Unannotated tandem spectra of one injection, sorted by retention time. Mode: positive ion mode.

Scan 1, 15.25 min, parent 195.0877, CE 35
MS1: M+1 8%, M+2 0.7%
m/z,int
155.025,1.00
139.050,0.86
138.132,0.31
178.068,0.16
134.139,0.10
90.122,0.06
179.145,0.05
89.055,0.05
172.856,0.04

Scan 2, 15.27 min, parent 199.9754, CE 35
m/z,int
159.021,1.00
158.122,0.26
160.012,0.10
155.107,0.05

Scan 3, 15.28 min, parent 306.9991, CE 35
m/z,int
265.881,1.00
289.005,0.06

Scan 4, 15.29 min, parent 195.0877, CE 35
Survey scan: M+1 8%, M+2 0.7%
m/z,int
155.059,1.00
139.091,0.95
138.080,0.35
178.081,0.14
179.091,0.08
134.141,0.06
90.069,0.05
173.011,0.04

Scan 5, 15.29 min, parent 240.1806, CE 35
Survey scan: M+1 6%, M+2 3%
m/z,int
195.086,1.00
198.902,0.18
223.132,0.06
225.085,0.05
222.109,0.04

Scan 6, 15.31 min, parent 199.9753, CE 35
m/z,int
158.978,1.00
157.990,0.21
159.994,0.09
155.075,0.04

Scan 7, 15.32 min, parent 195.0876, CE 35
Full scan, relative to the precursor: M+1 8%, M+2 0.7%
m/z,int
154.977,1.00
139.088,0.97
138.079,0.28
178.146,0.12
179.119,0.07
134.114,0.05

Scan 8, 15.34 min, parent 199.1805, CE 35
m/z,int
158.058,1.00
74.071,0.76
100.138,0.27
181.116,0.17
127.013,0.06
183.899,0.05
153.114,0.05

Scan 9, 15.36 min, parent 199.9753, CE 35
m/z,int
158.996,1.00
158.137,0.31
74.079,0.08
160.032,0.07
155.040,0.05

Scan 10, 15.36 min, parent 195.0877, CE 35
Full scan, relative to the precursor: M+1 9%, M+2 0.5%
m/z,int
139.101,1.00
155.018,0.86
138.122,0.36
178.142,0.14
179.107,0.06

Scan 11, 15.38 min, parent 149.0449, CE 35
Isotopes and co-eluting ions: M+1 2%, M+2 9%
m/z,int
133.045,1.00

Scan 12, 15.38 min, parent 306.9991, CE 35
m/z,int
265.933,1.00
289.078,0.06

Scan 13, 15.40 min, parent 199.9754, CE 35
m/z,int
158.948,1.00
158.017,0.23
74.103,0.08
160.066,0.06

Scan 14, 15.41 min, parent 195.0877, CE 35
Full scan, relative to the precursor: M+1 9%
m/z,int
154.921,1.00
139.163,0.95
138.143,0.31
178.090,0.15
179.203,0.12
173.097,0.04

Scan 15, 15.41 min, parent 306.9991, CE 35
m/z,int
266.019,1.00
289.093,0.06
283.726,0.04

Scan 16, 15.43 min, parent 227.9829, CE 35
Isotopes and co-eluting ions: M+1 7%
m/z,int
186.964,1.00

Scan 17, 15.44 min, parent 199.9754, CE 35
m/z,int
159.012,1.00
158.152,0.30
160.016,0.10
155.087,0.07

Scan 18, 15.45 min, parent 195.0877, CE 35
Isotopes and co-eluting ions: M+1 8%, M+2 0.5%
m/z,int
139.101,1.00
154.967,0.98
138.126,0.31
178.102,0.23
179.045,0.08
172.907,0.05

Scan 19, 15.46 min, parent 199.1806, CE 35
m/z,int
157.962,1.00
100.044,0.24
181.144,0.18
126.984,0.07
183.974,0.06
153.146,0.05

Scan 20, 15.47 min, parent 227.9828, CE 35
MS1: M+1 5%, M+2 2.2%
m/z,int
187.030,1.00
210.187,0.05

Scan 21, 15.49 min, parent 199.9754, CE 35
m/z,int
159.034,1.00
158.099,0.27
159.994,0.08

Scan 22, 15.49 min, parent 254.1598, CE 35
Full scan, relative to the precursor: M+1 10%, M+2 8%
m/z,int
209.115,1.00
212.993,0.17
237.073,0.06
235.965,0.06
231.005,0.04

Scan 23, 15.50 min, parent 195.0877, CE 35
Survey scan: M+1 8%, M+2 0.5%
m/z,int
154.954,1.00
139.097,0.90
138.094,0.36
178.064,0.13
179.086,0.05
151.117,0.05

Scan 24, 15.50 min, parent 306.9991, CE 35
m/z,int
265.847,1.00
289.136,0.05

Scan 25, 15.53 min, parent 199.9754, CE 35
m/z,int
158.964,1.00
158.009,0.24
159.977,0.06

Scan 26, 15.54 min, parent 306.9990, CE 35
m/z,int
265.902,1.00
283.790,0.05
289.013,0.05

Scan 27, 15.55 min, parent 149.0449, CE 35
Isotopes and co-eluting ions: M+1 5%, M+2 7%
m/z,int
133.053,1.00
121.127,0.07

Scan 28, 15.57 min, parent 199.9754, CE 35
m/z,int
159.016,1.00
158.137,0.26
74.081,0.09
159.974,0.06
155.155,0.05

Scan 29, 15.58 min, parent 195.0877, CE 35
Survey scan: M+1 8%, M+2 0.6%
m/z,int
154.976,1.00
139.167,0.94
138.133,0.37
178.053,0.14
179.176,0.05
152.099,0.05

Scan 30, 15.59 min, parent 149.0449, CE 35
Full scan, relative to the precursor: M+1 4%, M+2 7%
m/z,int
133.122,1.00
121.044,0.06

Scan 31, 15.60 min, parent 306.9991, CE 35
m/z,int
265.993,1.00
283.865,0.05
288.996,0.05

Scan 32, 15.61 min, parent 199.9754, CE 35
m/z,int
158.978,1.00
158.010,0.25
74.095,0.08
159.962,0.06
154.983,0.05

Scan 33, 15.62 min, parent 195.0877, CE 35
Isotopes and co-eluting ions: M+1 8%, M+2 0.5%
m/z,int
155.041,1.00
139.055,0.85
138.147,0.37
178.045,0.13
179.187,0.08

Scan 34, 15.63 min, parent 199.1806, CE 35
m/z,int
158.133,1.00
74.019,0.94
100.031,0.35
181.181,0.24
163.137,0.09
127.030,0.08
153.055,0.08
183.935,0.06

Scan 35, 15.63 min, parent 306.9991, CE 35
m/z,int
265.903,1.00
289.070,0.07
283.145,0.05
283.842,0.04

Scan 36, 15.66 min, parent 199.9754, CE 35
m/z,int
159.026,1.00
158.110,0.26
74.079,0.08
160.018,0.07
155.045,0.06

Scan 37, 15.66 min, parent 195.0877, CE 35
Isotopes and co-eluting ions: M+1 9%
m/z,int
155.038,1.00
139.085,0.97
138.100,0.34
178.053,0.12
179.153,0.07

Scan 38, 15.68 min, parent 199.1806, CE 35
m/z,int
157.937,1.00
74.083,0.81
127.020,0.07
153.057,0.06
183.940,0.05

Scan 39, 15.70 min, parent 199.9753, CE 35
m/z,int
159.003,1.00
158.021,0.22
74.107,0.09
160.041,0.07
154.997,0.06
182.983,0.04

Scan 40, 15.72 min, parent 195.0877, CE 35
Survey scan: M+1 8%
m/z,int
155.046,1.00
139.101,0.83
138.153,0.32
178.109,0.15
173.049,0.06
179.172,0.05

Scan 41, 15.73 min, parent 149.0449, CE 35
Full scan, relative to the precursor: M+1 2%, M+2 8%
m/z,int
133.046,1.00
121.116,0.05

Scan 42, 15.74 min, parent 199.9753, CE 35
m/z,int
158.985,1.00
158.105,0.24
74.100,0.08
159.945,0.08

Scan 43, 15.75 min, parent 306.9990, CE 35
m/z,int
265.934,1.00
283.760,0.08
289.149,0.06

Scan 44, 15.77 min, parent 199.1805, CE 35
m/z,int
158.001,1.00
74.068,0.85
100.026,0.30
181.182,0.24
117.139,0.08
163.138,0.07
153.134,0.06
184.027,0.05
126.898,0.04
178.872,0.04
157.021,0.04

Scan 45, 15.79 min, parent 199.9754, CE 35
m/z,int
158.999,1.00
157.990,0.23
159.980,0.07

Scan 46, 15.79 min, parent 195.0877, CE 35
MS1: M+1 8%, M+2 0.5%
m/z,int
139.096,1.00
155.006,0.93
138.169,0.43
178.113,0.13
179.124,0.06

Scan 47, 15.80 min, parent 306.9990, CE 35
m/z,int
265.941,1.00

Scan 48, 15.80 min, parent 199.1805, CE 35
m/z,int
158.017,1.00
74.092,0.80
100.035,0.28
181.082,0.19
126.929,0.07
153.026,0.07
183.895,0.06
139.115,0.04

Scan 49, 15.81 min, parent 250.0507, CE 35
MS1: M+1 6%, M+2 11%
m/z,int
208.946,1.00
234.968,0.41
226.960,0.24
234.065,0.13
232.039,0.06

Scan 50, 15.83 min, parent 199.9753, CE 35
m/z,int
159.009,1.00
158.040,0.25
159.956,0.09
74.106,0.08
155.102,0.05

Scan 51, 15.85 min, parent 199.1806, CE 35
m/z,int
158.076,1.00
74.094,0.73
100.040,0.23
181.161,0.19
153.040,0.07
184.084,0.04

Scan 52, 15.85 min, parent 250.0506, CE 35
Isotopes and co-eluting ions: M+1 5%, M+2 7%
m/z,int
209.062,1.00
234.935,0.41
226.961,0.25
234.216,0.15
232.001,0.06

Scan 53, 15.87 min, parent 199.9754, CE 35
m/z,int
159.034,1.00
158.110,0.28
160.021,0.07

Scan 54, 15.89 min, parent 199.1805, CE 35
m/z,int
157.969,1.00
74.057,0.77
181.121,0.19
153.073,0.06
183.981,0.05
127.011,0.05

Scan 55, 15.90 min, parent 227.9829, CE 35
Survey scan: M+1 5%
m/z,int
187.065,1.00
210.191,0.06

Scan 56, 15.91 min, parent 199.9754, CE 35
m/z,int
158.950,1.00
158.068,0.25
159.943,0.06

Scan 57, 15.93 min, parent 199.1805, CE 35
m/z,int
158.050,1.00
74.069,0.75
100.138,0.28
181.124,0.18
117.124,0.07
127.043,0.05
153.195,0.05
163.040,0.05

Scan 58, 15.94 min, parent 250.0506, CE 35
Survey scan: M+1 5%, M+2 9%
m/z,int
209.017,1.00
234.895,0.42
227.037,0.25
234.267,0.16
232.009,0.09

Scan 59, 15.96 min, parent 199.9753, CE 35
m/z,int
158.963,1.00
157.989,0.24
160.007,0.07

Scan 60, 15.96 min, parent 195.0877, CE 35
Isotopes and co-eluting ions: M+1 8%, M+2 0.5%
m/z,int
139.084,1.00
154.953,0.99
138.105,0.40
178.069,0.13
179.192,0.10

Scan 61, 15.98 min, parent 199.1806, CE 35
m/z,int
158.058,1.00
100.092,0.26
181.051,0.22
117.134,0.07
127.078,0.06
153.133,0.06
183.968,0.05
163.187,0.05

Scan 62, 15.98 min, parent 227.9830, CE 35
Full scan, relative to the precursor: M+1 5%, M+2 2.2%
m/z,int
186.978,1.00
210.077,0.04

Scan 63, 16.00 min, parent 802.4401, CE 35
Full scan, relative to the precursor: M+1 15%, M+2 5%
m/z,int
477.417,1.00
476.692,0.84
585.389,0.78
369.793,0.78
584.550,0.66
368.921,0.47
582.083,0.27
475.533,0.19
784.558,0.17
583.437,0.14
759.657,0.14
691.874,0.12
764.907,0.12
693.426,0.12

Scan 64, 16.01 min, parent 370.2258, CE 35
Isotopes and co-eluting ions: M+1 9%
m/z,int
329.015,1.00
325.080,0.40
351.977,0.38
355.010,0.37
323.801,0.22
352.835,0.21
327.182,0.18
307.170,0.17
311.178,0.17
333.812,0.14
328.099,0.14
241.229,0.10
346.944,0.10
330.051,0.10

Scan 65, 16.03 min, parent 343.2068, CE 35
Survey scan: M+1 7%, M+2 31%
m/z,int
325.038,1.00
302.174,0.20
298.119,0.20
296.871,0.15
325.997,0.15
283.117,0.12
320.908,0.11
234.880,0.10
307.990,0.10
299.101,0.08
327.983,0.08
273.113,0.08
311.107,0.08
314.074,0.07

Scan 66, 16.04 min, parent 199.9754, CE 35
m/z,int
158.986,1.00
158.168,0.30
159.974,0.08
74.104,0.08
155.133,0.04

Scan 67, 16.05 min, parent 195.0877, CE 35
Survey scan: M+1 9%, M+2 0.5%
m/z,int
155.047,1.00
139.094,0.80
138.057,0.28
178.149,0.11

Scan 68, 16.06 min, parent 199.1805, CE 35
m/z,int
158.008,1.00
74.084,0.66
100.108,0.36
181.069,0.22
117.150,0.06
127.108,0.06
153.114,0.06
163.126,0.06
184.078,0.05

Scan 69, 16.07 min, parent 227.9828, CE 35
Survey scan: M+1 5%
m/z,int
186.934,1.00
210.076,0.04

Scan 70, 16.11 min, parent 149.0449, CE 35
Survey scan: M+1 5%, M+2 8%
m/z,int
133.022,1.00
121.126,0.04

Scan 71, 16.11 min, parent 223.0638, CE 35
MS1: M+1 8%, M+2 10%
m/z,int
207.089,1.00
209.085,0.10
207.946,0.07
205.168,0.05

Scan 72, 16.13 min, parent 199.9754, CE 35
m/z,int
159.006,1.00
158.110,0.30
74.083,0.07
159.984,0.07

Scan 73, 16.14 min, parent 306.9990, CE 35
m/z,int
265.841,1.00
289.082,0.05

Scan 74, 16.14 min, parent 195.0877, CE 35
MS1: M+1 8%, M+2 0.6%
m/z,int
154.885,1.00
139.085,0.99
138.136,0.32
178.091,0.12
179.087,0.09
152.118,0.05
173.057,0.04

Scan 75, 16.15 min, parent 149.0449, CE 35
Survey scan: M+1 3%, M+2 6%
m/z,int
133.016,1.00

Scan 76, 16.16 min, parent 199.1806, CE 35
m/z,int
158.143,1.00
74.068,0.79
100.104,0.30
181.133,0.21
153.123,0.07
127.044,0.05
183.987,0.05
162.986,0.05

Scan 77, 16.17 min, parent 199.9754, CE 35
m/z,int
159.002,1.00
158.116,0.28
74.099,0.07
160.013,0.06

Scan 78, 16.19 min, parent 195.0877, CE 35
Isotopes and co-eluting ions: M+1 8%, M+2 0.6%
m/z,int
139.102,1.00
154.967,0.94
138.083,0.33
178.081,0.11
179.025,0.07
152.055,0.04

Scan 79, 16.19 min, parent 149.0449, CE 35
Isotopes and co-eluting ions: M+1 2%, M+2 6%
m/z,int
133.114,1.00
121.194,0.05

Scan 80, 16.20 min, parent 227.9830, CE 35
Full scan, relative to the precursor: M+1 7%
m/z,int
186.918,1.00

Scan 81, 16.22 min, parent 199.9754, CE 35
m/z,int
159.011,1.00
158.142,0.31
159.957,0.07

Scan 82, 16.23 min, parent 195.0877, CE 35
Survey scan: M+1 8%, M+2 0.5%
m/z,int
154.917,1.00
139.078,0.96
138.106,0.34
178.047,0.13
179.133,0.08
172.987,0.06

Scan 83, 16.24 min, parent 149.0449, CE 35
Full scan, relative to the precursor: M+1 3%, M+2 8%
m/z,int
133.171,1.00
121.083,0.05

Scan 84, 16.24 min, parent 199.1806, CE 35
m/z,int
158.003,1.00
74.073,0.64
100.104,0.23
181.190,0.15
117.159,0.07
126.882,0.06
153.144,0.06
162.901,0.04

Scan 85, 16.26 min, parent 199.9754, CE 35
m/z,int
158.994,1.00
158.151,0.32
74.100,0.08
159.978,0.06
155.011,0.04

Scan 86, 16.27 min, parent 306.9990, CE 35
m/z,int
265.926,1.00
289.027,0.04

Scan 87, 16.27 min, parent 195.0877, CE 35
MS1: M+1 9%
m/z,int
154.999,1.00
139.116,0.92
138.118,0.32
178.021,0.13
179.054,0.09
172.984,0.06

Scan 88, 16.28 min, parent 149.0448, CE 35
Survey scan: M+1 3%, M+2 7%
m/z,int
133.019,1.00
121.139,0.07

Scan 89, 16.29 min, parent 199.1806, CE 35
m/z,int
157.967,1.00
100.046,0.24
181.062,0.21
183.978,0.07
117.123,0.06
153.175,0.05
126.958,0.04
162.952,0.04

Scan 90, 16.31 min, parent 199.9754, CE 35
m/z,int
159.016,1.00
158.151,0.29
74.106,0.07
159.983,0.06
155.049,0.04

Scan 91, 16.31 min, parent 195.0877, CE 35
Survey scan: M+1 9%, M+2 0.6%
m/z,int
155.000,1.00
139.090,0.91
138.093,0.32
178.157,0.11
172.891,0.05
179.105,0.05

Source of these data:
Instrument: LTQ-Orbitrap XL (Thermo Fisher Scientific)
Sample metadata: blank injection
Study: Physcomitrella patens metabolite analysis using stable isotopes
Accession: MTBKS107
